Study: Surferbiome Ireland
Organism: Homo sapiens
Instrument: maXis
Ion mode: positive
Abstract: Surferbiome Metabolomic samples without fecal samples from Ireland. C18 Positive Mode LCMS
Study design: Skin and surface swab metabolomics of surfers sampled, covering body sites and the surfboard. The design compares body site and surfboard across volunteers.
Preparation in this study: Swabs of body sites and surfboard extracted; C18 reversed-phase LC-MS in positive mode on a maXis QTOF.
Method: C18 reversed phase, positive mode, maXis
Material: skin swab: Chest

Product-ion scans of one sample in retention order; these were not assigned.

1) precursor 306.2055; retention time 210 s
strong (>30%): 306.2045
medium (5-30%): 111.0810 167.1014 304.1808 288.1980 245.0772 254.1151 269.2101 101.0563 151.1143 175.8204 183.1086 150.0629 166.1192

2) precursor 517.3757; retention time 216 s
strong (>30%): 481.4017 482.4024
medium (5-30%): 140.1441 483.4052 241.2021 342.2609 159.0978 101.0596 209.1187 267.1579 133.0842 233.0757 346.1296 482.4475

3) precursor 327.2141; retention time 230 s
strong (>30%): 139.0760 156.1019 309.1720 121.1029 209.1178 249.1833 209.1496 118.0871 143.1079 99.0809 293.1815 310.1663 295.1900 215.1384

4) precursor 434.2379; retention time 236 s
strong (>30%): 399.1985 213.1130 227.1301 417.2440 432.2397 233.0779 401.2104 228.1292 99.0401 173.0951 163.0432 214.1160 125.0940 399.2373

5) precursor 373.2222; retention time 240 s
strong (>30%): 373.2273 111.0803 371.1659 157.0873
medium (5-30%): 183.1398 93.0716 109.0643 129.0919 107.0837 149.0583 356.2429 337.1630 339.1977 175.0928

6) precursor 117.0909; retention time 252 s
strong (>30%): 78.7512

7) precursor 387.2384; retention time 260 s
strong (>30%): 125.0952 387.2340 351.2204 123.0825 385.2524 193.1547 99.0451 229.1412 181.1172 171.1027 175.1001 184.0718 167.1104 183.1022

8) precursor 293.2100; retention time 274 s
strong (>30%): 81.0692 235.1262 241.1933 277.2129 112.0854 175.1299 259.1782 151.0693 165.1260 135.1160 105.0699 156.0906 99.0797 103.0402

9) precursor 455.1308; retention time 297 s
strong (>30%): 455.1349 425.0837
medium (5-30%): 452.2204 439.2618 163.0794 435.2934 417.2664 437.2441 183.1090 165.1260 403.2576 295.1945 440.1843 149.0977

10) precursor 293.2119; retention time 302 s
strong (>30%): 277.2132 161.0957 109.0996 257.2132 97.1031 151.1099 211.1741 121.1088 107.1298 108.0494 194.1258 187.1139 119.0243 231.2233

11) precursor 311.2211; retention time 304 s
strong (>30%): 293.2125 311.2183 125.0932 294.2117 275.1956 109.1012 248.2144 119.0893 229.1931 258.1615 309.1696 153.0875 267.1526 117.0589

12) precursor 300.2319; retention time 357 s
strong (>30%): 300.2318
medium (5-30%): 163.0726 109.0999 121.1008 173.1268 159.1155 237.2193 285.0628 245.1861 99.0481 111.1228 171.1756 263.2049 93.0726
